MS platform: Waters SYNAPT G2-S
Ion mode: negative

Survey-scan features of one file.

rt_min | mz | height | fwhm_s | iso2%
11.25 | 747.515 | 3.3e4 | 18 | -
11.25 | 746.511 | 2.1e4 | 10 | -
11.25 | 820.517 | 1.3e4 | 35 | -
11.25 | 773.530 | 1.2e4 | 33 | -
11.25 | 770.505 | 9.5e3 | 34 | -
11.25 | 271.228 | 9.3e3 | 4 | -
11.25 | 506.326 | 7.7e3 | 4 | -
11.25 | 761.531 | 5.8e3 | 26 | -
11.25 | 731.522 | 5.1e3 | 17 | -
11.25 | 793.501 | 5.0e3 | 52 | -
11.25 | 838.557 | 4.3e3 | 34 | 24
11.26 | 740.522 | 3.8e4 | 18 | -
11.26 | 868.513 | 1.4e4 | 17 | -
11.26 | 745.501 | 5.9e3 | 32 | -
11.26 | 721.499 | 5.2e3 | 24 | -
11.26 | 843.516 | 5.1e3 | 25 | -
11.26 | 862.432 | 4.6e3 | 53 | -
11.26 | 693.470 | 4.4e3 | 29 | -
11.26 | 789.507 | 4.3e3 | 11 | -
11.28 | 303.233 | 7.9e3 | 4 | -
11.35 | 577.298 | 1.5e4 | 6 | 14
11.38 | 253.217 | 1.2e4 | 5 | -
11.38 | 788.546 | 8.4e3 | 9 | -
11.38 | 794.567 | 5.0e3 | 55 | -
11.39 | 303.233 | 1.1e6 | 5 | 1
11.39 | 865.501 | 4.3e5 | 12 | 15
11.39 | 259.243 | 1.9e4 | 3 | -
11.39 | 771.515 | 1.4e4 | 39 | -
11.39 | 463.288 | 7.3e3 | 21 | -
11.43 | 358.242 | 3.6e4 | 4 | -
11.43 | 464.314 | 1.9e4 | 6 | -
11.43 | 280.264 | 6.2e3 | 4 | -
11.46 | 329.248 | 7.9e4 | 4 | -
11.51 | 279.233 | 1.1e6 | 5 | -
11.51 | 742.538 | 9.8e4 | 6 | 20
11.51 | 762.507 | 8.4e4 | 6 | -
11.51 | 766.537 | 7.2e4 | 6 | 12
11.51 | 738.507 | 4.2e4 | 6 | -
11.51 | 790.537 | 4.0e4 | 6 | 24
11.51 | 722.512 | 3.8e4 | 6 | 14
11.51 | 764.520 | 3.5e4 | 6 | -
11.51 | 748.525 | 3.3e4 | 6 | -
11.51 | 788.527 | 3.2e4 | 8 | -
11.51 | 750.541 | 1.9e4 | 6 | -
11.51 | 776.557 | 1.6e4 | 7 | -
11.51 | 384.258 | 1.6e4 | 4 | -
11.51 | 774.539 | 1.5e4 | 7 | -
11.51 | 714.507 | 1.3e4 | 6 | 29
11.51 | 584.526 | 7.9e3 | 7 | 8
11.51 | 500.278 | 7.7e3 | 7 | 8
11.51 | 752.555 | 6.5e3 | 6 | -
11.51 | 795.516 | 5.6e3 | 36 | -
11.51 | 682.635 | 4.3e3 | 5 | -
11.61 | 466.330 | 1.9e4 | 8 | 4
11.61 | 329.249 | 1.9e4 | 5 | -
11.66 | 305.249 | 1.1e5 | 3 | 2
11.81 | 305.248 | 1.8e4 | 3 | -
11.83 | 331.264 | 3.2e4 | 4 | -
11.85 | 457.287 | 6.2e3 | 6 | -
11.94 | 866.504 | 1.7e4 | 18 | -
11.94 | 299.259 | 1.6e4 | 5 | -
11.94 | 790.537 | 1.1e4 | 18 | -
11.94 | 357.279 | 4.1e3 | 3 | -
11.96 | 255.233 | 4.1e5 | 3 | -
11.96 | 722.512 | 1.8e4 | 18 | -
11.96 | 748.525 | 1.2e4 | 19 | -
11.96 | 355.158 | 1.1e4 | 4 | -
11.96 | 116.929 | 5.5e3 | 20 | -
12.01 | 281.249 | 4.7e5 | 4 | 1
12.01 | 381.173 | 1.2e4 | 4 | -
12.01 | 357.280 | 4.6e3 | 3 | -
12.08 | 386.273 | 2.0e4 | 5 | -
12.11 | 307.264 | 4.1e3 | 4 | -
12.13 | 766.538 | 9.7e4 | 9 | 15
12.13 | 742.538 | 7.3e4 | 9 | 18
12.13 | 834.527 | 2.2e4 | 19 | -
12.13 | 500.278 | 1.8e4 | 10 | 8
12.13 | 750.542 | 1.7e4 | 17 | -
12.13 | 776.556 | 1.4e4 | 10 | -
12.13 | 740.522 | 1.4e4 | 19 | -
12.13 | 774.540 | 1.3e4 | 17 | -
12.13 | 524.278 | 1.2e4 | 9 | -
12.13 | 819.516 | 1.0e4 | 20 | -
12.13 | 747.515 | 9.0e3 | 19 | -
12.13 | 792.552 | 7.3e3 | 17 | -
12.13 | 788.539 | 6.7e3 | 16 | -
12.13 | 886.551 | 6.4e3 | 19 | -
12.13 | 842.463 | 6.2e3 | 19 | -
12.13 | 749.530 | 5.9e3 | 19 | -
12.13 | 736.492 | 4.5e3 | 10 | -
12.13 | 485.272 | 4.4e3 | 8 | -
12.13 | 724.524 | 4.1e3 | 9 | -
12.14 | 477.246 | 6.8e3 | 11 | 15
12.14 | 752.554 | 6.7e3 | 9 | 14
12.14 | 922.580 | 5.9e3 | 9 | 27
12.14 | 866.463 | 5.8e3 | 22 | 35
12.14 | 874.578 | 5.0e3 | 11 | 23
12.33 | 269.248 | 4.1e3 | 4 | -
12.49 | 572.481 | 6.0e3 | 10 | 37
12.51 | 582.509 | 2.7e4 | 10 | 8
12.51 | 536.504 | 8.2e3 | 11 | 7
12.71 | 283.264 | 3.3e5 | 4 | 1
12.71 | 766.537 | 8.7e4 | 5 | 16
12.71 | 742.537 | 4.1e4 | 6 | 17
12.71 | 790.537 | 2.4e4 | 6 | 28
12.71 | 383.189 | 1.4e4 | 4 | 8
12.71 | 750.541 | 1.3e4 | 5 | -
12.71 | 740.521 | 1.3e4 | 6 | -
12.71 | 500.277 | 1.2e4 | 7 | 6
12.71 | 764.521 | 1.0e4 | 6 | -
12.71 | 524.277 | 8.0e3 | 6 | -
12.71 | 774.541 | 7.7e3 | 6 | -
12.71 | 819.515 | 5.2e3 | 8 | 25
12.71 | 752.553 | 4.9e3 | 6 | -
12.73 | 309.280 | 2.9e4 | 4 | -
12.93 | 507.368 | 1.2e4 | 4 | 6
13.31 | 407.295 | 6.9e3 | 4 | -
13.36 | 141.924 | 2.5e4 | 6 | 3
13.39 | 265.148 | 1.3e5 | 4 | -
13.39 | 421.226 | 6.0e4 | 4 | -
13.39 | 778.552 | 1.0e4 | 5 | 6
13.39 | 309.174 | 9.3e3 | 4 | -
13.39 | 746.511 | 7.4e3 | 33 | -
13.39 | 714.506 | 7.3e3 | 40 | -
13.39 | 738.506 | 4.2e3 | 14 | -
13.41 | 293.179 | 1.2e5 | 5 | -
13.41 | 465.304 | 8.5e4 | 6 | 7
13.41 | 834.526 | 6.3e4 | 5 | 14
13.41 | 866.461 | 3.3e4 | 5 | -
13.41 | 279.163 | 2.4e4 | 4 | -
13.41 | 307.194 | 2.1e4 | 5 | -
13.41 | 842.462 | 2.0e4 | 5 | 28
13.41 | 934.451 | 2.0e4 | 3 | -
13.41 | 890.462 | 1.8e4 | 5 | 29
13.41 | 321.210 | 1.6e4 | 3 | -
13.41 | 477.303 | 1.6e4 | 5 | -
13.41 | 788.543 | 1.6e4 | 5 | -
13.41 | 747.514 | 1.4e4 | 6 | 24
13.41 | 840.446 | 1.4e4 | 5 | -
13.41 | 814.431 | 1.4e4 | 5 | 25
13.41 | 864.448 | 1.3e4 | 5 | -
13.41 | 337.205 | 1.3e4 | 5 | -
13.41 | 847.439 | 1.2e4 | 5 | -
13.41 | 846.437 | 1.1e4 | 5 | -
13.41 | 848.449 | 1.1e4 | 3 | -
13.41 | 311.168 | 9.1e3 | 3 | -
13.41 | 850.467 | 8.5e3 | 5 | 49
13.41 | 838.432 | 8.2e3 | 5 | -
13.41 | 819.518 | 7.9e3 | 7 | 16
13.41 | 888.467 | 7.5e3 | 3 | -
13.41 | 814.477 | 6.4e3 | 5 | 23
13.41 | 841.499 | 6.3e3 | 5 | 14
13.41 | 849.452 | 6.1e3 | 6 | -
13.41 | 867.515 | 5.2e3 | 5 | -
13.41 | 872.452 | 4.7e3 | 6 | -
13.41 | 351.220 | 4.6e3 | 6 | -
13.41 | 463.288 | 4.5e3 | 5 | -
13.41 | 838.557 | 4.5e3 | 5 | -
13.42 | 885.548 | 1.4e5 | 6 | 16
13.42 | 116.929 | 3.9e4 | 4 | -
13.42 | 134.895 | 3.3e4 | 4 | -
13.42 | 985.473 | 2.5e4 | 4 | -
13.42 | 874.483 | 1.6e4 | 4 | -
13.42 | 600.202 | 1.1e4 | 4 | 12
13.42 | 275.168 | 1.1e4 | 4 | -
13.42 | 136.892 | 1.1e4 | 3 | -
13.42 | 792.534 | 9.1e3 | 6 | 58
13.42 | 876.489 | 8.7e3 | 4 | -
13.42 | 833.516 | 7.8e3 | 7 | -
13.42 | 624.202 | 7.6e3 | 4 | -
13.42 | 909.547 | 7.2e3 | 9 | -
13.42 | 99.926 | 4.5e3 | 4 | -
13.42 | 117.929 | 4.4e3 | 4 | -
13.42 | 861.545 | 4.4e3 | 7 | -
13.44 | 857.516 | 1.0e4 | 7 | -
13.44 | 859.531 | 9.1e3 | 7 | -
13.44 | 883.531 | 8.6e3 | 7 | -
13.46 | 802.559 | 5.8e4 | 7 | 26
13.46 | 500.278 | 3.9e4 | 5 | 6
13.46 | 524.278 | 2.3e4 | 6 | -
13.46 | 826.558 | 2.0e4 | 7 | -
13.46 | 687.543 | 1.2e4 | 8 | 17
13.46 | 526.292 | 8.0e3 | 6 | -
13.46 | 528.308 | 5.5e3 | 7 | -
13.46 | 744.549 | 5.0e3 | 11 | -
13.46 | 478.295 | 4.1e3 | 8 | -
13.47 | 747.564 | 2.4e4 | 7 | 19
13.47 | 714.552 | 1.3e4 | 6 | 14
13.47 | 828.572 | 1.2e4 | 8 | -
13.47 | 760.556 | 5.9e3 | 6 | 14
13.47 | 830.588 | 5.0e3 | 8 | -
13.47 | 568.265 | 4.2e3 | 8 | -
13.47 | 816.655 | 4.2e3 | 6 | -
13.49 | 844.686 | 4.6e3 | 6 | 17
13.73 | 248.961 | 4.6e4 | 7 | 1
13.73 | 316.948 | 4.1e4 | 7 | 1
13.73 | 112.986 | 3.7e4 | 9 | 1
13.73 | 384.935 | 3.0e4 | 7 | 2
13.73 | 452.922 | 2.8e4 | 7 | 3
13.73 | 520.910 | 2.1e4 | 6 | 3
13.73 | 588.897 | 1.9e4 | 6 | 4
13.73 | 180.973 | 1.4e4 | 7 | -
13.73 | 656.884 | 1.0e4 | 6 | 8
13.73 | 724.871 | 8.1e3 | 5 | -
13.73 | 792.858 | 6.8e3 | 5 | -
13.73 | 860.846 | 5.4e3 | 5 | 18
13.73 | 928.832 | 4.3e3 | 5 | -
14.06 | 322.886 | 5.7e3 | 5 | 38
14.09 | 174.956 | 2.4e4 | 21 | 2
14.09 | 304.914 | 1.4e4 | 9 | 6
14.09 | 130.966 | 6.4e3 | 22 | -
14.14 | 242.944 | 4.1e3 | 16 | -
14.46 | 340.836 | 4.5e3 | 25 | -
14.52 | 190.929 | 4.0e3 | 26 | -
